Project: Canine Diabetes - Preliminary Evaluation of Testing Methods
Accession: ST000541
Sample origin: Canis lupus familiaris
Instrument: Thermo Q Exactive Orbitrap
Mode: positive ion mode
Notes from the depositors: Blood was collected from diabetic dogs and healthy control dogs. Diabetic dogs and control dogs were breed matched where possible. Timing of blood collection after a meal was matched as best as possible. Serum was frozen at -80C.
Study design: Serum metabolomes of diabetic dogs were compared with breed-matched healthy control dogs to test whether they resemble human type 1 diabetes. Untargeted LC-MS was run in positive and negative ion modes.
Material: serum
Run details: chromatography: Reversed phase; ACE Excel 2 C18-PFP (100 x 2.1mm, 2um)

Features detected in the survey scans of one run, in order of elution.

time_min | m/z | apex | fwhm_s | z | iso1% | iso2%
12.56 | 193.1219 | 1.7e5 | 3 | 1 | 17 | -
12.56 | 91.0084 | 2.0e5 | 16 | - | - | -
12.57 | 99.0138 | 1.9e5 | 14 | - | - | -
12.58 | 521.8854 | 2.1e5 | 11 | - | - | -
12.58 | 512.8707 | 1.7e5 | 9 | - | - | -
12.59 | 89.0081 | 4.6e5 | 3 | - | - | -
12.60 | 84.0637 | 4.0e5 | 2 | - | - | -
12.60 | 179.1062 | 1.3e6 | 2 | 1 | 12 | -
12.62 | 219.1122 | 2.5e5 | 2 | - | - | -
12.63 | 89.0081 | 4.0e5 | 2 | - | - | -
12.63 | 84.0637 | 3.5e5 | 1 | - | - | -
12.63 | 209.1167 | 8.0e5 | 2 | 1 | 15 | -
12.63 | 494.3232 | 2.5e5 | 3 | 1 | 26 | -
12.63 | 426.3233 | 1.8e5 | 10 | - | - | -
12.64 | 89.5066 | 1.4e6 | 2 | - | - | -
12.64 | 518.3231 | 4.5e5 | 3 | 1 | 33 | -
12.64 | 99.0138 | 1.8e5 | 4 | - | - | -
12.65 | 594.4314 | 2.7e5 | 8 | 1 | 28 | -
12.66 | 89.0081 | 4.5e5 | 2 | - | - | -
12.66 | 499.8722 | 1.8e5 | 7 | 2 | 38 | -
12.67 | 290.2083 | 3.5e5 | 2 | 1 | 20 | -
12.67 | 499.3708 | 3.2e5 | 10 | - | - | -
12.67 | 268.2263 | 2.5e5 | 2 | 1 | 24 | -
12.67 | 104.1068 | 2.5e5 | 4 | - | - | -
12.67 | 299.6249 | 1.8e5 | 2 | 2 | 28 | -
12.67 | 542.3230 | 1.3e6 | 2 | 1 | 29 | 7
12.67 | 290.6382 | 3.3e5 | 2 | 2 | 32 | -
12.67 | 89.5066 | 1.4e6 | 1 | - | - | -
12.68 | 594.9323 | 1.9e5 | 8 | - | - | -
12.68 | 99.0138 | 1.7e5 | 2 | - | - | -
12.69 | 89.0081 | 4.1e5 | 1 | - | - | -
12.69 | 180.1015 | 2.8e5 | 3 | - | - | -
12.70 | 219.1948 | 1.9e5 | 2 | - | - | -
12.70 | 572.4172 | 2.8e5 | 9 | 2 | 59 | -
12.70 | 70.0125 | 2.7e5 | 3 | - | - | -
12.71 | 111.0511 | 1.7e5 | 5 | - | - | -
12.72 | 89.0081 | 4.6e5 | 1 | - | - | -
12.72 | 92.5031 | 1.8e5 | 2 | - | - | -
12.73 | 89.0081 | 4.9e5 | 1 | - | - | -
12.74 | 89.0081 | 5.0e5 | 4 | - | - | -
12.75 | 111.0505 | 1.9e5 | 5 | - | - | -
12.75 | 84.0637 | 4.3e5 | 8 | - | - | -
12.76 | 208.0983 | 1.0e6 | 3 | 2 | 25 | -
12.76 | 197.1531 | 1.8e5 | 5 | - | - | -
12.76 | 437.1925 | 3.4e5 | 2 | 1 | 31 | -
12.77 | 89.5066 | 1.4e6 | 1 | - | - | -
12.77 | 299.2572 | 2.7e5 | 3 | 1 | 22 | -
12.77 | 281.2467 | 2.2e5 | 2 | - | - | -
12.78 | 197.5365 | 1.8e5 | 2 | - | - | -
12.78 | 477.3575 | 2.8e5 | 9 | - | - | -
12.79 | 266.6383 | 3.5e5 | 3 | - | - | -
12.79 | 89.5066 | 1.4e6 | 2 | - | - | -
12.79 | 104.1068 | 2.5e5 | 5 | - | - | -
12.79 | 275.6247 | 1.8e5 | 6 | - | - | -
12.79 | 92.5031 | 1.7e5 | 1 | - | - | -
12.80 | 84.0637 | 3.9e5 | 2 | - | - | -
12.80 | 550.4055 | 2.5e5 | 8 | - | - | -
12.81 | 89.5066 | 1.4e6 | 1 | - | - | -
12.82 | 192.1034 | 6.2e5 | 2 | 2 | 27 | -
12.82 | 84.0637 | 4.1e5 | 5 | - | - | -
12.84 | 89.0081 | 4.5e5 | 2 | - | - | -
12.84 | 92.5031 | 1.8e5 | 5 | - | - | -
12.84 | 70.0124 | 2.8e5 | 12 | - | - | -
12.85 | 227.1999 | 2.0e5 | 2 | - | - | -
12.85 | 223.1322 | 2.4e5 | 2 | 1 | 13 | -
12.85 | 263.0805 | 1.7e5 | 3 | 1 | 22 | -
12.87 | 110.9897 | 1.9e5 | 8 | - | - | -
12.87 | 478.2918 | 8.5e5 | 2 | 1 | 25 | 4
12.87 | 89.0081 | 4.9e5 | 3 | - | - | -
12.89 | 251.1633 | 2.6e5 | 2 | 1 | 19 | -
12.89 | 294.2630 | 2.2e5 | 2 | 1 | 20 | -
12.89 | 299.2184 | 2.2e5 | 2 | 1 | 19 | -
12.89 | 277.2365 | 1.9e5 | 2 | - | - | -
12.90 | 528.3896 | 2.1e5 | 7 | - | - | -
12.90 | 99.0138 | 1.8e5 | 12 | - | - | -
12.90 | 270.6227 | 3.9e5 | 2 | 2 | 38 | -
12.90 | 279.6091 | 2.8e5 | 2 | 2 | 23 | -
12.90 | 92.5031 | 1.9e5 | 4 | - | - | -
12.91 | 263.1997 | 2.7e5 | 2 | - | - | -
12.91 | 111.0518 | 2.0e5 | 2 | - | - | -
12.91 | 99.0137 | 1.9e5 | 2 | - | - | -
12.92 | 526.2918 | 6.2e5 | 2 | 1 | 32 | -
12.95 | 281.2466 | 6.9e5 | 2 | 1 | 24 | -
12.95 | 219.1374 | 6.9e5 | 2 | 2 | 23 | -
12.95 | 317.2677 | 5.8e5 | 2 | 1 | 20 | -
12.95 | 228.1238 | 5.6e5 | 2 | 2 | 26 | -
12.95 | 339.2496 | 3.0e5 | 2 | 1 | 17 | -
12.95 | 185.1531 | 2.9e5 | 6 | - | - | -
12.95 | 229.1212 | 2.4e5 | 2 | 2 | 24 | -
12.95 | 484.3836 | 2.1e5 | 6 | - | - | -
12.95 | 546.2819 | 2.0e5 | 4 | 1 | 32 | -
12.95 | 227.1236 | 1.8e5 | 2 | 2 | 33 | -
12.95 | 255.1924 | 3.0e5 | 2 | 1 | 13 | -
12.95 | 233.2104 | 2.9e5 | 2 | 1 | 16 | -
12.96 | 289.6302 | 4.3e5 | 3 | - | - | -
12.96 | 287.6324 | 4.2e5 | 3 | 2 | 34 | -
12.97 | 91.0084 | 2.3e5 | 22 | - | - | -
12.97 | 287.1342 | 1.7e5 | 3 | - | - | -
12.97 | 279.6462 | 1.4e6 | 3 | 2 | 27 | -
12.97 | 288.6325 | 1.0e6 | 3 | 2 | 30 | -
12.97 | 542.3205 | 9.6e5 | 3 | 1 | 28 | -
12.98 | 89.5065 | 1.3e6 | 1 | - | - | -
12.98 | 291.6460 | 1.3e6 | 3 | 2 | 33 | -
12.98 | 300.6325 | 1.0e6 | 3 | 2 | 32 | -
12.98 | 301.6301 | 4.3e5 | 3 | 2 | 37 | -
12.99 | 566.3204 | 9.6e5 | 2 | 1 | 33 | -
12.99 | 299.6325 | 5.0e5 | 2 | 2 | 34 | -
12.99 | 233.1893 | 3.6e5 | 2 | 1 | 21 | -
12.99 | 440.3573 | 2.9e5 | 6 | 1 | 29 | -
12.99 | 299.1340 | 1.7e5 | 2 | - | - | -
12.99 | 568.3383 | 9.5e5 | 2 | 1 | 35 | 8
13.00 | 308.2786 | 1.8e5 | 4 | 1 | 24 | -
13.01 | 250.1178 | 4.7e5 | 2 | 1 | 12 | -
13.01 | 89.0081 | 4.7e5 | 3 | - | - | -
13.01 | 70.0125 | 2.5e5 | 10 | - | - | -
13.02 | 111.0508 | 2.0e5 | 7 | - | - | -
13.02 | 92.5031 | 2.0e5 | 4 | - | - | -
13.03 | 259.1896 | 2.6e5 | 3 | - | - | -
13.03 | 268.6066 | 1.7e5 | 3 | 2 | 31 | -
13.04 | 258.6227 | 4.8e5 | 3 | 2 | 22 | -
13.04 | 266.6091 | 2.3e5 | 2 | 2 | 26 | -
13.04 | 526.2918 | 8.2e5 | 2 | 1 | 30 | 6
13.04 | 396.3309 | 4.0e5 | 6 | - | - | -
13.04 | 267.6091 | 4.0e5 | 3 | 2 | 28 | -
13.04 | 270.6227 | 3.5e5 | 2 | 2 | 30 | -
13.04 | 279.6091 | 3.1e5 | 2 | 2 | 35 | -
13.04 | 197.1895 | 1.9e5 | 10 | 1 | 20 | -
13.04 | 482.3233 | 7.5e5 | 3 | 1 | 29 | 4
13.05 | 110.5219 | 1.1e6 | 181 | - | - | -
13.05 | 401.2865 | 1.8e5 | 4 | 1 | 25 | -
13.05 | 109.0225 | 9.0e5 | 170 | - | - | -
13.06 | 110.9888 | 1.9e5 | 11 | - | - | -
13.07 | 91.0084 | 2.4e5 | 8 | - | - | -
13.07 | 99.0138 | 2.1e5 | 11 | - | - | -
13.08 | 209.1531 | 8.9e5 | 2 | 1 | 13 | -
13.09 | 357.2601 | 2.2e5 | 6 | 1 | 25 | -
13.10 | 312.6324 | 2.5e5 | 3 | 2 | 35 | -
13.10 | 104.1068 | 7.7e5 | 5 | - | - | -
13.10 | 352.3053 | 4.7e5 | 5 | 1 | 20 | -
13.10 | 303.6460 | 2.8e5 | 2 | - | - | -
13.11 | 301.6303 | 9.5e5 | 3 | - | - | -
13.11 | 299.6325 | 9.1e5 | 3 | 2 | 33 | -
13.11 | 335.2780 | 2.1e5 | 5 | - | - | -
13.11 | 289.6303 | 1.4e6 | 3 | 2 | 39 | -
13.11 | 566.3204 | 1.1e6 | 4 | 1 | 29 | -
13.11 | 84.0637 | 8.1e5 | 6 | - | - | -
13.11 | 288.1341 | 4.8e5 | 3 | - | - | -
13.11 | 299.1340 | 4.1e5 | 3 | - | - | -
13.11 | 551.3122 | 2.6e5 | 2 | 2 | 58 | -
13.12 | 302.1317 | 3.4e5 | 3 | 2 | 45 | -
13.12 | 560.2982 | 2.8e5 | 2 | 2 | 58 | -
13.12 | 287.1342 | 5.9e5 | 4 | - | - | -
13.12 | 120.0253 | 4.4e5 | 3 | - | - | -
13.12 | 548.2992 | 3.0e5 | 2 | 2 | 52 | -
13.12 | 290.6298 | 2.2e5 | 4 | 2 | 35 | -
13.12 | 528.3077 | 4.4e5 | 2 | 1 | 31 | 9
13.12 | 539.3119 | 2.3e5 | 2 | - | - | -
13.12 | 108.5177 | 1.7e5 | 8 | - | - | -
13.13 | 239.1272 | 7.7e5 | 2 | 1 | 14 | -
13.14 | 295.1896 | 3.2e5 | 3 | 1 | 20 | -
13.14 | 197.1531 | 2.1e5 | 6 | - | - | -
13.14 | 89.5066 | 1.2e6 | 2 | - | - | -
13.14 | 263.1999 | 5.5e5 | 2 | 1 | 19 | -
13.14 | 97.0760 | 2.7e5 | 186 | - | - | -
13.15 | 308.2786 | 4.3e5 | 4 | 1 | 19 | -
13.15 | 291.2522 | 2.6e5 | 6 | 1 | 27 | -
13.15 | 313.2342 | 3.1e5 | 8 | - | - | -
13.16 | 111.0515 | 1.9e5 | 2 | - | - | -
13.16 | 228.2680 | 5.4e5 | 7 | - | - | -
13.17 | 140.0679 | 1.1e6 | 22 | 1 | 6 | -
13.17 | 70.0125 | 2.0e5 | 24 | - | - | -
13.17 | 92.5031 | 2.1e5 | 6 | - | - | -
13.18 | 297.2417 | 2.3e5 | 2 | 1 | 19 | -
13.19 | 89.5066 | 1.4e6 | 3 | - | - | -
13.20 | 111.5187 | 5.7e5 | 81 | - | - | -
13.21 | 570.3541 | 7.5e5 | 3 | 1 | 35 | 7
13.21 | 89.0081 | 6.1e5 | 9 | - | - | -
13.21 | 91.0084 | 2.7e5 | 6 | - | - | -
13.21 | 84.0637 | 4.2e5 | 1 | - | - | -
13.22 | 199.1688 | 3.7e5 | 3 | 1 | 13 | -
13.22 | 92.5031 | 2.1e5 | 3 | - | - | -
13.23 | 99.0138 | 1.8e5 | 17 | - | - | -
13.24 | 396.3309 | 2.4e5 | 3 | 1 | 23 | -
13.25 | 454.2917 | 3.1e5 | 2 | 1 | 24 | -
13.26 | 508.3388 | 3.3e5 | 3 | 1 | 33 | -
13.26 | 528.3076 | 3.1e5 | 2 | 1 | 27 | 12
13.27 | 255.2310 | 4.8e5 | 2 | 1 | 17 | -
13.28 | 98.0135 | 1.2e6 | 247 | - | - | -
13.28 | 89.0081 | 5.9e5 | 4 | - | - | -
13.28 | 91.0083 | 2.5e5 | 3 | - | - | -
13.29 | 84.0637 | 4.0e5 | 4 | - | - | -
13.29 | 110.9891 | 2.3e5 | 9 | - | - | -
13.29 | 193.5035 | 2.0e5 | 23 | - | - | -
13.30 | 352.3058 | 2.6e5 | 3 | 1 | 22 | -
13.30 | 92.5031 | 2.5e5 | 6 | - | - | -
13.30 | 302.3045 | 7.4e5 | 3 | 1 | 22 | -
13.30 | 89.0081 | 5.7e5 | 1 | - | - | -
13.31 | 91.0083 | 2.3e5 | 3 | - | - | -
13.31 | 223.9877 | 4.3e5 | 204 | - | - | -
13.31 | 111.0506 | 2.2e5 | 9 | - | - | -
